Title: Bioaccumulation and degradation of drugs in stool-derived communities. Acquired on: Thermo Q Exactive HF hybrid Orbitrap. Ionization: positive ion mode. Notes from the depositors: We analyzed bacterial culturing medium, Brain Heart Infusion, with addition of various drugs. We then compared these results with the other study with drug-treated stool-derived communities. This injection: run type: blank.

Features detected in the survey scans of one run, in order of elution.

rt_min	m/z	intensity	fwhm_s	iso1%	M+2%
2.33	211.108	3.4e4	5	-	-
2.33	196.188	3.4e4	3	-	-
2.33	351.099	3.2e4	5	-	-
2.33	426.223	1.8e5	4	37	-
2.33	226.155	1.3e5	3	-	-
2.33	147.636	6.2e4	2	-	-
2.33	214.105	5.8e4	2	-	-
2.33	260.805	4.5e4	3	-	-
2.33	156.150	3.6e4	4	-	-
2.34	114.092	8.9e5	8	-	-
2.34	391.206	7.6e4	5	-	-
2.34	380.235	7.1e4	3	-	-
2.34	285.894	4.8e4	5	-	-
2.34	293.119	4.8e4	3	-	-
2.35	227.086	7.9e5	2	-	-
2.35	205.104	2.3e5	2	-	-
2.35	229.155	2.1e5	3	-	-
2.35	128.057	1.6e5	3	-	-
2.35	243.060	1.1e5	2	-	-
2.35	223.108	8.8e4	5	-	-
2.35	132.129	7.5e4	16	-	-
2.35	145.072	5.2e4	2	-	-
2.35	406.329	4.5e4	8	-	-
2.35	171.138	3.1e4	5	-	-
2.35	203.223	8.9e5	5	14	-
2.35	118.081	8.4e4	4	-	-
2.35	174.957	7.4e4	8	-	-
2.35	154.061	5.6e4	7	-	-
2.35	156.102	5.4e4	13	-	-
2.35	198.236	3.3e4	3	-	-
2.36	199.975	1.2e5	12	-	-
2.36	198.134	3.8e4	5	-	-
2.36	142.991	3.6e4	5	-	-
2.36	184.933	3.0e4	3	-	-
2.37	390.704	1.7e5	6	-	-
2.37	330.916	9.4e4	8	-	-
2.37	208.139	7.0e4	2	-	-
2.37	176.953	6.2e4	6	-	-
2.37	168.920	6.1e4	7	-	-
2.37	295.871	4.8e4	5	-	-
2.37	245.186	4.7e4	11	-	-
2.37	199.144	4.5e4	5	-	-
2.37	204.123	4.4e4	6	-	-
2.37	142.050	4.0e4	5	-	-
2.37	165.137	3.0e4	5	-	-
2.37	155.107	2.9e4	4	-	-
2.37	107.061	2.6e4	3	-	-
2.38	206.136	3.6e5	2	-	-
2.38	214.102	1.7e5	5	-	-
2.38	131.930	1.4e5	7	-	-
2.38	85.029	7.6e4	2	-	-
2.38	227.139	5.7e4	5	-	-
2.38	372.978	4.8e4	5	-	-
2.38	173.960	4.5e4	5	-	-
2.38	370.858	4.3e4	3	-	-
2.38	142.959	4.1e4	9	-	-
2.38	335.819	3.3e4	6	-	-
2.38	107.049	2.7e4	7	-	-
2.38	242.118	2.1e5	2	-	-
2.38	305.899	1.4e5	12	-	-
2.38	213.123	5.1e4	11	-	-
2.38	171.959	4.1e4	5	-	-
2.38	319.889	4.1e4	3	-	-
2.38	190.979	4.0e4	9	-	-
2.38	152.128	3.6e4	4	-	-
2.38	217.979	3.3e4	3	-	-
2.38	129.959	2.9e4	4	-	-
2.39	332.893	8.9e4	8	-	-
2.39	214.109	6.8e4	5	-	-
2.39	314.850	6.6e4	11	-	-
2.39	282.910	6.3e4	10	-	-
2.39	160.964	5.5e4	13	-	-
2.39	408.180	4.1e4	2	-	-
2.39	536.166	4.0e4	5	-	-
2.39	380.887	3.6e4	5	-	-
2.39	327.919	3.6e4	2	-	-
2.39	169.061	3.3e4	6	-	-
2.39	209.102	3.1e4	5	-	-
2.40	193.930	6.3e4	11	-	-
2.40	229.907	6.2e4	7	-	-
2.40	143.959	6.0e4	16	-	-
2.40	304.916	5.1e4	12	-	-
2.40	112.040	4.9e4	6	-	-
2.40	132.111	4.5e4	2	-	-
2.40	145.985	3.4e4	2	-	-
2.40	228.069	3.2e4	3	-	-
2.40	566.571	3.2e4	5	-	-
2.40	172.097	3.0e4	7	-	-
2.40	287.889	2.4e5	12	-	-
2.40	196.161	8.7e4	3	-	-
2.40	228.146	6.3e4	4	-	-
2.40	299.913	6.2e4	5	-	-
2.40	157.097	5.6e4	7	-	-
2.40	306.916	5.5e4	8	-	-
2.40	215.118	5.1e4	9	-	-
2.40	201.976	5.1e4	2	-	-
2.40	341.924	5.0e4	5	-	-
2.40	158.985	4.6e4	3	-	-
2.40	134.109	3.9e4	3	-	-
2.40	123.092	3.5e4	2	-	-
2.40	187.058	3.0e4	3	-	-
2.40	97.065	2.9e4	2	-	-
2.41	234.956	1.9e5	12	-	-
2.41	214.145	1.0e5	11	-	-
2.41	119.112	7.4e4	2	-	-
2.41	289.889	6.0e4	7	-	-
2.41	121.124	5.9e4	2	-	-
2.41	196.156	5.1e4	4	-	-
2.41	167.118	4.0e4	17	-	-
2.41	251.889	4.0e4	7	-	-
2.41	88.051	4.0e4	5	-	-
2.41	307.900	3.0e4	2	-	-
2.41	82.066	2.7e4	4	-	-
2.42	201.991	1.6e5	12	-	-
2.42	62.061	1.3e5	8	-	-
2.42	326.920	6.8e4	11	-	-
2.42	153.066	6.3e4	21	-	-
2.42	254.949	5.1e4	10	-	-
2.42	196.186	3.5e4	3	-	-
2.42	236.957	3.4e4	6	-	-
2.42	145.955	3.3e4	2	-	-
2.42	271.138	1.1e5	2	-	-
2.42	115.050	5.3e4	12	-	-
2.42	183.149	4.5e4	10	-	-
2.42	199.988	4.5e4	5	-	-
2.42	119.086	3.7e4	5	-	-
2.43	159.107	1.9e5	2	-	-
2.43	310.005	1.7e5	3	-	-
2.43	136.051	7.8e4	2	-	-
2.43	131.118	6.5e4	9	-	-
2.43	156.102	5.1e4	6	-	-
2.43	356.279	4.4e4	3	-	-
2.43	208.191	3.3e4	3	-	-
2.44	258.033	7.8e5	3	9	22
2.44	253.055	6.2e5	3	-	-
2.44	140.076	5.3e5	2	-	-
2.44	369.129	4.8e5	2	-	-
2.44	153.077	3.9e5	2	-	-
2.44	248.005	3.6e5	3	-	-
2.44	107.087	3.5e5	2	-	-
2.44	111.097	2.2e5	2	-	-
2.44	391.111	2.1e5	2	-	-
2.44	398.985	1.9e5	3	-	-
2.44	66.043	1.7e5	2	-	-
2.44	159.098	1.7e5	2	-	-
2.44	89.035	1.6e5	8	-	-
2.44	91.055	1.3e5	15	-	-
2.44	60.075	1.3e5	2	-	-
2.44	156.096	1.3e5	2	-	-
2.44	250.001	1.2e5	2	-	-
2.44	132.096	1.2e5	12	-	-
2.44	114.099	1.1e5	2	-	-
2.44	152.071	1.1e5	3	-	-
2.44	214.034	1.0e5	5	-	-
2.44	94.071	9.9e4	1	-	-
2.44	154.084	8.7e4	3	-	-
2.44	132.075	7.4e4	3	-	-
2.44	388.956	6.1e4	2	-	-
2.44	69.045	6.0e4	15	-	-
2.44	425.946	5.8e4	3	-	-
2.44	271.984	5.5e4	2	-	-
2.44	217.154	5.5e4	6	-	-
2.44	138.066	5.1e4	4	-	-
2.44	104.053	4.6e4	16	-	-
2.44	105.034	4.6e4	12	-	-
2.44	174.128	4.6e4	3	-	-
2.44	184.133	4.5e4	10	-	-
2.44	167.154	4.5e4	8	-	-
2.44	152.054	4.0e4	8	-	-
2.44	252.189	3.6e4	4	-	-
2.44	121.069	2.9e4	4	-	-
2.44	96.081	2.9e4	5	-	-
2.44	202.144	2.9e4	3	-	-
2.45	175.119	4.8e5	4	-	-
2.45	280.015	4.2e5	3	-	-
2.45	106.087	2.2e5	15	-	-
2.45	122.081	2.2e5	11	-	-
2.45	156.077	1.8e5	10	-	-
2.45	269.987	1.6e5	3	-	-
2.45	257.026	1.5e5	2	-	-
2.45	331.987	9.9e4	3	-	-
2.45	262.029	8.5e4	2	-	-
2.45	158.667	7.4e4	2	-	-
2.45	157.553	7.0e4	2	-	-
2.45	120.091	6.8e4	16	-	-
2.45	151.062	6.1e4	16	-	-
2.45	295.989	5.8e4	2	-	-
2.45	309.227	5.5e4	4	-	-
2.45	174.112	5.3e4	29	-	-
2.45	173.092	5.2e4	5	-	-
2.45	227.114	4.6e4	3	-	-
2.45	212.103	4.4e4	14	-	-
2.45	132.529	3.9e4	5	-	-
2.45	202.073	1.9e5	3	-	-
2.45	139.050	1.1e5	9	-	-
2.45	125.986	9.2e4	13	-	-
2.45	400.985	5.5e4	2	-	-
2.45	174.087	5.2e4	8	-	-
2.45	165.102	4.3e4	10	-	-
2.45	310.222	4.3e4	8	-	-
2.45	368.860	3.5e4	8	-	-
2.45	225.098	3.5e4	5	-	-
2.45	124.097	3.3e4	2	-	-
2.45	129.074	3.0e4	3	-	-
2.45	294.155	2.6e4	6	-	-
2.46	74.061	4.4e5	17	-	-
2.46	92.071	1.3e5	10	-	-
2.46	348.003	6.8e4	2	-	-
2.46	119.084	5.8e4	16	-	-
2.46	188.128	5.3e4	52	-	-
2.46	158.985	5.2e4	3	-	-
2.46	115.076	4.4e4	2	-	-
2.46	199.144	3.6e4	2	-	-
2.47	138.055	1.0e5	3	-	-
2.47	158.962	5.7e4	6	-	-
2.47	355.876	1.1e5	4	-	-
2.47	261.918	9.7e4	3	-	-
2.47	212.939	7.9e4	7	-	-
2.47	149.111	6.1e4	2	-	-
2.47	280.163	3.6e4	3	-	-
2.47	158.922	3.4e4	2	-	-
2.48	209.946	3.7e5	3	-	-
2.48	146.093	1.9e5	3	-	-
2.48	214.102	1.4e5	3	-	-
2.48	141.066	8.9e4	10	-	-
2.48	214.144	7.1e4	2	-	-
2.48	277.965	6.7e4	11	-	-
2.48	314.850	6.2e4	2	-	-
2.48	162.981	5.0e4	10	-	-
2.48	345.848	5.0e4	2	-	-
2.48	186.956	4.8e4	2	-	-
2.48	174.957	4.7e4	2	-	-
2.48	328.139	4.5e4	3	-	-
2.48	133.061	3.0e4	3	-	-
2.49	236.939	1.3e5	10	-	-
2.49	253.965	1.0e5	8	-	-
2.49	168.919	8.6e4	5	-	-
2.49	418.786	5.1e4	2	-	-
2.49	132.110	4.5e4	2	-	-
2.49	199.917	4.3e4	4	-	-
2.49	172.097	4.2e4	3	-	-
2.49	114.128	3.0e4	2	-	-
2.49	134.109	3.0e4	2	-	-
2.49	194.118	3.0e5	5	-	-
2.49	160.986	1.2e5	7	-	-
2.49	89.071	1.0e5	9	-	-
2.49	215.139	1.0e5	4	-	-
2.49	132.130	7.5e4	7	-	-
2.49	304.926	6.7e4	5	-	-
2.49	175.108	4.3e4	7	-	-
2.49	212.092	4.1e4	7	-	-
2.49	187.058	4.0e4	2	-	-
2.49	88.114	3.3e4	2	-	-
2.49	230.949	3.0e4	2	-	-
2.50	64.016	6.8e5	4	-	-
2.50	117.074	1.1e5	23	-	-
2.50	263.900	9.7e4	3	-	-
2.50	167.013	9.5e4	14	-	-
2.50	202.035	5.1e4	2	-	-
2.50	167.082	4.5e4	3	-	-
2.51	267.088	1.5e5	2	-	-
2.51	381.869	9.7e4	5	-	-
2.51	132.074	7.3e4	10	-	-
2.51	155.174	6.5e4	2	-	-
2.51	196.185	3.3e4	3	-	-
2.51	248.043	4.1e5	2	-	-
2.51	125.130	3.0e5	2	-	-
2.51	162.907	2.6e5	5	-	-
2.51	80.948	2.1e5	4	-	-
2.51	289.070	2.0e5	2	-	-
2.51	107.967	1.7e5	11	-	-
2.51	226.061	1.6e5	2	-	-
2.51	250.044	9.6e4	2	-	-
2.51	186.074	5.8e4	2	-	-
2.51	536.166	5.3e4	4	-	-
2.51	134.967	4.3e4	2	-	-
2.51	187.947	3.5e4	5	-	-
2.51	174.128	3.4e4	3	-	-
2.52	203.223	5.5e5	4	-	-
2.52	299.119	4.1e5	2	-	-
2.52	238.088	3.2e5	2	-	-
2.52	316.031	2.5e5	2	-	-
2.52	109.076	1.2e5	24	-	-
2.52	252.876	1.2e5	4	-	-
2.52	411.011	8.8e4	2	-	-
2.52	169.094	8.7e4	2	-	-
2.52	118.082	8.7e4	7	-	-
2.52	62.099	8.6e4	2	-	-
2.52	145.097	8.5e4	6	-	-
2.52	175.954	6.9e4	5	-	-
2.52	82.945	6.6e4	6	-	-
2.52	62.982	6.1e4	2	-	-
2.52	118.111	6.1e4	6	-	-
2.52	318.031	6.1e4	2	-	-
2.52	151.087	4.6e4	12	-	-
2.52	331.887	3.7e4	2	-	-
2.52	131.090	2.8e4	2	-	-
2.53	306.075	5.5e5	2	-	-
2.53	216.923	3.0e5	5	-	-
2.53	374.063	2.4e5	2	-	-
2.53	384.018	2.1e5	2	-	-
2.53	218.920	1.3e5	4	-	-
2.53	198.957	1.2e5	4	-	-
2.53	452.006	1.1e5	2	-	-
2.53	129.139	9.8e4	5	-	-
2.53	76.076	3.7e4	13	-	-
2.54	164.930	2.8e5	8	-	-
2.54	118.123	1.9e5	38	-	-
2.54	442.050	1.9e5	2	-	-
2.54	140.068	1.9e5	4	-	-
2.54	510.037	1.0e5	2	-	-
2.54	238.907	9.6e4	10	-	-
2.54	298.882	8.4e4	4	-	-
2.54	519.993	6.9e4	2	-	-
2.54	176.066	5.6e4	8	-	-
2.54	140.082	4.3e4	4	-	-
2.54	123.092	3.6e4	11	-	-
2.54	87.056	3.3e4	5	-	-
2.54	304.894	8.6e5	5	-	-
2.54	242.926	2.1e5	4	-	-
2.54	184.889	1.6e5	5	-	-
2.54	236.072	1.5e5	6	-	-
2.54	378.900	1.0e5	2	-	-
2.54	264.928	8.8e4	3	-	-
2.54	284.910	7.9e4	5	-	-
2.54	302.899	7.6e4	4	-	-
2.54	335.125	7.4e4	7	-	-
2.54	197.167	7.0e4	2	-	-
2.54	332.916	5.7e4	3	-	-
2.54	261.110	4.9e4	12	-	-
2.54	230.894	4.8e4	6	-	-
2.54	556.860	4.7e4	2	-	-
2.54	132.111	4.5e4	5	-	-
2.54	150.128	3.3e4	3	-	-
2.54	127.050	3.3e4	5	-	-
2.55	372.882	4.9e5	4	-	-
2.55	185.115	3.8e5	6	10	79
2.55	164.125	1.9e5	2	-	-
2.55	166.128	1.7e5	2	-	-
2.55	243.942	1.6e5	5	-	-
2.55	132.096	1.2e5	18	-	-
2.55	131.082	1.0e5	3	-	-
2.55	232.918	9.8e4	5	-	-
2.55	310.913	9.7e4	2	-	-
2.55	99.092	9.1e4	15	-	-
2.55	128.954	8.8e4	4	-	-
2.55	420.885	8.3e4	3	-	-
2.55	105.111	5.6e4	2	-	-
2.55	447.904	5.4e4	3	-	-
2.55	368.893	5.3e4	2	-	-
2.55	137.107	5.1e4	9	-	-
2.55	559.517	5.0e4	8	-	-
2.55	73.065	3.7e4	18	-	-
2.55	140.107	3.6e4	3	-	-
2.56	498.901	5.6e5	2	8	-
2.56	440.869	4.2e5	3	-	-
2.56	566.889	3.0e5	2	-	-
2.56	508.857	2.1e5	3	-	-
2.56	306.895	1.8e5	5	-	-
2.56	634.876	1.7e5	2	-	-
2.56	702.863	1.7e5	2	-	-
2.56	352.898	1.3e5	3	-	-
2.56	540.890	1.1e5	2	-	-
2.56	374.882	1.0e5	4	-	-
2.56	608.877	9.6e4	2	-	-
2.56	472.902	8.6e4	2	-	-
2.56	311.929	8.3e4	4	-	-
2.56	456.839	7.3e4	2	-	-
2.56	770.851	7.0e4	2	-	-
2.56	349.892	6.6e4	2	-	-
2.56	446.888	6.4e4	2	-	-
2.56	156.948	5.9e4	4	-	-
2.56	181.134	5.4e4	26	-	-
2.56	354.895	5.1e4	2	-	-
2.56	160.097	4.9e4	10	-	-
2.56	327.078	4.4e4	8	-	-
2.56	488.873	4.3e4	2	-	-
2.56	376.878	4.2e4	3	-	-
2.56	203.053	1.4e5	3	-	-
2.56	320.864	1.1e5	3	-	-
2.56	644.831	8.6e4	2	-	-
2.56	148.097	8.6e4	5	-	-
2.56	300.905	8.4e4	3	-	-
2.56	388.852	8.2e4	3	-	-
2.56	132.130	7.4e4	7	-	-
2.56	576.844	7.3e4	2	-	-
2.56	379.916	6.9e4	2	-	-
2.56	308.890	6.5e4	5	-	-
2.56	105.043	5.6e4	6	-	-
2.56	413.885	4.4e4	3	-	-
2.56	191.128	4.0e4	10	-	-
2.56	96.081	4.0e4	3	-	-
2.56	167.101	3.9e4	6	-	-
2.56	330.170	3.5e4	4	-	-
2.56	420.333	2.9e4	5	-	-
2.56	117.139	2.6e4	4	-	-
2.57	269.957	1.4e5	2	-	-
2.57	442.870	1.1e5	3	-	-
2.57	168.038	4.5e4	5	-	-
2.57	98.097	4.4e4	16	-	-
